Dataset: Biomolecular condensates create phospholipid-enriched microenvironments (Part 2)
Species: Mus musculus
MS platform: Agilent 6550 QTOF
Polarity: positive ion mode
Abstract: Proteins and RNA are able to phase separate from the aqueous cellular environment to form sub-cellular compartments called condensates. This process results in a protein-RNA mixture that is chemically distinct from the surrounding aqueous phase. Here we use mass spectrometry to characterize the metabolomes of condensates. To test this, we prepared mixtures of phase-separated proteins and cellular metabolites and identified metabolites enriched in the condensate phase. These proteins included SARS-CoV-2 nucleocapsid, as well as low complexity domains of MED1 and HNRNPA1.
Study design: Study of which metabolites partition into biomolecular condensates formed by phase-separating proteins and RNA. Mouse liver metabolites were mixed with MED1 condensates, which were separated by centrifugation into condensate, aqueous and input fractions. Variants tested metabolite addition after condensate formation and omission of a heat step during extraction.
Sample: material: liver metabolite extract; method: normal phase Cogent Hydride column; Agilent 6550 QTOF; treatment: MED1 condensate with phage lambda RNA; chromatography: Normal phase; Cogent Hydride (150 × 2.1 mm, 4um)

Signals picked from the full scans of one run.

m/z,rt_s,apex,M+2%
902.9,79,6.9e4,-
623.4,79,4.2e4,-
647.5,80,2.4e5,11
721.5,80,1.9e5,14
943.4,80,9.2e4,22
473.3,81,9.1e4,21
655.3,81,6.4e4,-
518.4,81,5.6e4,-
420.3,82,2.4e5,4
442.3,82,6.0e4,-
371.1,82,4.5e4,20
297.3,82,3.9e4,-
313.3,82,3.8e4,-
438.3,83,1.1e5,-
579.5,83,9.5e4,-
313.1,83,7.5e4,-
149.0,83,7.2e4,-
163.1,83,4.4e4,-
561.5,83,4.3e4,-
294.2,83,3.6e4,-
502.3,84,5.5e6,5
485.3,84,3.9e6,5
543.3,84,6.4e5,7
337.2,84,2.2e5,16
530.3,84,1.6e5,-
133.1,84,9.6e4,-
327.1,84,6.1e4,-
189.1,84,5.8e4,-
149.1,84,5.6e4,-
351.2,84,3.9e4,-
452.3,85,3.8e5,6
392.3,85,1.2e5,-
751.5,86,6.0e5,12
768.5,86,1.9e5,-
534.3,86,3.8e4,-
393.3,87,1.8e7,3
376.3,87,6.6e6,3
434.3,87,3.1e5,-
421.3,87,1.1e5,-
366.4,87,5.7e4,-
281.2,87,3.4e4,-
295.2,88,4.3e4,-
338.3,89,5.1e6,3
675.7,89,6.3e5,13
226.2,89,4.6e5,-
228.2,89,3.1e5,-
354.3,89,1.7e5,18
244.2,89,1.6e5,-
208.2,89,6.7e4,-
209.2,89,6.6e4,-
334.3,89,5.7e4,-
198.2,89,5.0e4,-
312.3,89,4.3e4,-
399.3,89,4.1e4,-
511.2,89,3.7e4,-
284.3,89,3.5e4,-
415.2,90,1.7e5,-
310.3,90,1.6e5,-
308.3,90,5.6e4,-
387.2,91,9.3e5,4
404.2,91,4.8e5,5
352.3,91,2.8e5,-
432.2,91,1.1e5,-
333.3,91,8.4e4,-
297.2,91,6.9e4,-
533.3,91,6.8e4,-
332.3,91,4.3e4,-
409.3,91,3.8e4,-
105.1,91,3.5e4,-
336.3,92,4.5e5,-
350.3,92,2.1e5,-
445.2,92,1.1e5,-
480.3,92,8.7e4,-
498.3,92,4.4e4,-
267.1,92,4.0e4,-
448.4,93,1.8e5,-
297.2,93,7.5e4,-
191.2,93,5.2e4,-
313.2,93,4.5e4,-
306.3,93,4.2e4,-
414.3,93,3.4e4,-
400.3,94,1.1e5,22
370.3,94,9.4e4,30
422.4,94,6.5e4,-
368.3,94,4.5e4,-
327.3,94,3.6e4,-
239.2,94,3.4e4,-
290.2,94,3.3e4,-
394.4,94,5.0e5,4
377.3,94,1.6e5,-
492.4,94,1.3e5,-
420.3,94,4.9e4,-
241.2,94,4.9e4,-
255.2,94,4.6e4,-
227.2,94,4.6e4,-
341.3,94,4.5e4,-
408.4,94,4.1e4,-
341.3,94,3.8e4,-
257.2,94,3.7e4,28
296.3,94,3.6e4,-
325.3,94,3.4e4,-
378.3,94,3.3e4,-
372.3,96,7.0e4,-
256.2,96,5.2e4,-
508.5,96,4.7e4,-
386.3,96,3.7e4,-
439.4,96,3.6e4,-
380.3,96,8.4e4,14
458.3,96,7.0e4,-
466.4,96,6.5e4,-
258.2,96,3.6e4,-
228.2,98,6.5e5,-
444.3,98,2.1e5,-
382.0,98,9.7e4,-
536.4,98,8.6e4,-
89.1,98,4.3e4,-
211.2,98,4.2e4,-
286.2,98,3.5e4,-
467.4,98,3.4e4,-
347.2,98,3.4e4,-
452.4,98,6.9e4,-
401.2,98,6.2e4,-
283.1,98,5.8e4,-
281.2,98,5.8e4,-
438.4,99,1.0e6,5
482.4,99,1.2e5,-
654.3,99,1.1e5,-
552.5,99,7.7e4,-
59.1,99,7.7e4,-
283.3,99,7.7e4,-
359.3,99,6.0e4,-
214.2,99,4.6e4,-
279.1,99,3.8e4,-
251.0,100,6.1e5,-
424.4,100,2.1e5,6
502.4,100,1.2e5,-
181.0,100,1.1e5,-
279.1,100,9.1e4,-
580.4,100,4.8e4,-
198.1,100,4.3e4,-
376.3,100,3.4e4,-
183.1,100,3.4e4,-
268.0,100,3.4e4,-
482.4,101,1.1e6,-
516.2,101,4.5e5,13
488.4,101,3.3e5,-
517.2,101,1.3e5,-
496.4,101,9.1e4,-
502.2,101,8.6e4,-
554.5,101,8.6e4,-
511.4,101,5.0e4,-
524.5,101,4.6e4,-
530.2,101,4.0e4,-
533.3,102,1.8e6,8
526.4,102,1.2e6,-
480.3,102,1.1e6,8
570.5,102,9.2e5,-
498.3,102,5.8e5,9
516.3,102,5.2e5,11
532.4,102,2.6e5,-
462.3,102,2.3e5,26
512.4,102,2.0e5,-
468.4,102,1.8e5,-
684.6,102,1.7e5,-
531.3,102,1.3e5,-
466.2,102,9.1e4,-
540.4,102,8.3e4,-
288.3,102,7.7e4,-
584.5,102,7.4e4,-
656.5,102,7.3e4,-
590.2,102,7.0e4,-
573.2,102,4.6e4,-
216.2,102,4.4e4,-
496.3,102,4.3e4,-
315.1,103,1.5e5,-
264.1,103,1.3e5,-
556.4,103,1.2e5,-
634.5,103,8.1e4,-
642.5,103,6.3e4,-
628.5,103,3.9e4,-
292.1,104,3.8e5,-
728.6,104,1.3e5,-
620.4,104,1.1e5,-
808.4,104,7.8e4,-
307.1,105,8.5e6,2
614.5,105,5.5e5,8
329.1,105,4.0e4,-
174.1,105,4.0e4,-
700.6,106,7.9e4,-
385.1,106,3.6e4,-
600.5,107,1.1e5,-
678.5,107,9.2e4,-
772.6,108,2.1e5,-
686.5,108,5.1e4,-
664.5,109,9.8e4,-
658.5,110,4.8e5,9
744.6,111,8.2e4,-
644.5,113,5.3e4,-
722.5,113,4.9e4,-
145.1,114,3.8e4,-
89.1,115,2.3e5,-
419.1,115,4.3e4,-
816.6,116,8.5e4,-
304.1,116,3.8e4,-
227.2,117,5.0e4,-
255.2,119,6.2e4,-
297.3,121,5.0e4,-
213.2,121,4.2e4,-
285.2,122,5.4e4,-
299.2,122,3.9e4,-
702.5,123,1.7e5,10
415.2,123,8.5e4,-
255.2,123,6.2e4,-
271.2,123,4.5e4,-
325.3,123,3.5e4,-
355.3,123,3.4e4,-
269.2,124,7.3e4,-
241.2,124,5.5e4,-
227.2,124,5.4e4,-
311.3,124,4.0e4,-
271.2,125,4.4e4,-
257.2,125,3.9e4,-
315.3,125,3.5e4,-
201.1,126,1.1e5,-
313.3,126,5.7e4,-
353.2,126,4.9e4,-
788.6,126,3.7e4,-
243.2,126,3.3e4,-
283.2,127,4.9e4,-
213.2,127,4.2e4,-
327.3,128,4.4e4,-
285.2,129,4.2e4,-
609.1,130,7.0e4,-
114.1,133,5.0e4,-
614.5,136,1.0e5,-
194.1,136,3.8e4,-
226.2,137,7.4e4,-
860.7,138,6.1e4,-
244.2,140,6.8e4,-
615.5,140,3.4e4,-
746.6,143,1.2e5,-
250.1,144,8.2e5,-
658.5,149,1.1e5,-
832.6,149,3.5e4,-
537.3,154,8.5e4,-
347.0,156,4.7e4,-
123.1,159,9.5e6,-
373.0,159,1.3e5,-
759.4,159,3.7e4,-
904.7,160,5.1e4,-
298.1,164,2.2e5,-
790.6,164,6.9e4,-
702.5,166,8.1e4,-
131.1,168,7.5e4,-
227.2,168,5.5e4,-
241.2,169,6.9e4,-
255.2,169,6.1e4,-
299.3,169,5.1e4,-
213.2,169,4.2e4,-
151.1,169,4.1e4,-
213.1,169,3.8e4,-
142.0,170,6.3e4,-
121.1,171,3.8e4,-
315.3,172,3.4e4,-
158.1,174,3.7e4,-
176.1,175,5.3e4,-
639.1,184,6.6e4,-
61.0,186,2.6e5,-
746.6,186,7.1e4,-
948.7,187,4.5e4,-
195.1,188,1.8e5,-
638.1,188,7.0e4,-
834.6,188,4.7e4,-
930.2,189,9.8e4,-
901.2,189,8.2e4,-
860.7,194,3.6e4,-
139.1,200,3.7e4,-
89.1,203,2.0e5,-
285.2,208,3.6e4,-
153.0,212,3.5e4,-
790.6,217,5.0e4,-
137.0,224,1.2e6,-
256.2,224,6.2e4,-
269.1,225,2.9e5,-
239.1,225,1.9e5,-
537.2,225,1.1e5,-
906.2,225,4.1e4,-
187.1,228,3.4e4,-
346.1,236,3.7e4,-
268.1,238,3.4e5,-
192.1,238,3.4e4,-
347.0,243,6.0e4,-
160.1,244,3.3e5,-
346.0,244,1.4e5,-
317.1,244,8.7e4,-
296.1,244,8.0e4,-
153.1,245,7.9e4,-
251.0,247,8.2e4,-
293.1,250,2.4e7,3
235.1,266,1.1e5,-
300.2,266,9.6e4,-
283.2,267,5.6e4,-
284.1,276,3.9e4,-
189.1,278,1.3e5,-
227.2,286,1.5e5,-
901.2,289,4.8e4,-
269.2,289,3.4e4,-
639.1,290,4.9e4,-
930.2,291,9.5e4,-
61.0,295,3.9e4,-
931.2,295,3.7e4,-
152.1,300,3.5e4,-
289.1,314,9.8e4,-
290.1,315,4.8e4,-
575.1,316,2.3e5,13
270.1,316,8.6e4,-
862.2,316,4.2e4,-
288.1,317,1.0e6,-
867.2,317,3.0e5,17
1154.3,317,8.6e4,-
344.2,318,1.2e5,-
136.1,323,2.6e5,-
925.2,324,4.3e4,-
639.1,328,3.5e4,-
59.1,350,5.2e4,-
388.3,358,1.2e5,-
930.2,377,1.7e5,-
159.1,383,8.9e4,-
432.3,391,8.4e4,-
835.2,399,1.4e5,-
251.0,399,7.8e4,-
126.0,400,1.1e6,4
668.1,400,2.6e5,18
960.2,400,9.9e4,-
1085.2,400,8.6e4,-
1210.3,400,5.5e4,-
173.1,409,4.3e4,-
143.1,419,1.3e5,-
930.2,420,1.1e5,-
476.3,420,6.8e4,-
284.1,425,4.2e4,-
637.5,440,3.6e4,-
453.3,444,8.0e4,-
520.3,446,5.4e4,-
580.2,448,4.3e4,-
921.2,453,1.9e5,-
317.1,453,9.1e4,-
901.2,453,7.1e4,-
609.1,453,6.3e4,-
233.1,470,4.9e4,-
564.4,471,3.7e4,-
247.1,474,9.8e4,-
189.1,477,2.3e5,-
188.1,480,3.5e4,-
205.1,480,3.5e4,-
351.2,481,5.8e4,-
900.2,485,9.6e4,-
859.2,492,4.3e4,-
166.1,494,3.6e5,-
120.1,494,9.4e4,-
405.0,494,4.0e4,-
608.4,495,4.2e4,-
187.1,498,1.4e5,-
182.1,499,1.8e5,-
574.1,504,2.2e5,-
176.1,509,3.7e5,-
190.1,509,2.4e5,-
102.1,509,5.5e4,-
284.1,510,7.7e4,-
194.1,511,4.6e5,-
666.1,512,1.5e5,-
350.1,512,8.8e4,-
321.1,512,7.0e4,-
276.1,512,3.6e4,-
150.1,515,2.6e5,-
133.0,515,4.3e4,-
86.1,516,3.1e5,-
652.4,516,3.5e4,-
132.1,517,1.7e6,-
59.1,519,5.4e4,-
235.1,521,1.7e5,-
274.1,528,1.4e5,-
371.3,528,4.8e4,-
132.1,529,1.6e6,-
86.1,529,4.2e5,-
192.1,529,4.2e4,-
382.1,529,3.5e4,-
832.6,530,6.7e4,-
178.1,531,2.9e5,-
162.1,531,1.9e5,-
252.1,531,6.2e4,-
834.6,531,6.0e4,-
346.0,531,3.9e4,-
806.6,534,5.0e5,-
315.1,534,2.5e5,-
810.6,534,1.3e5,17
884.5,534,1.0e5,-
804.6,535,3.9e4,-
782.6,537,4.9e5,-
470.1,537,4.2e4,-
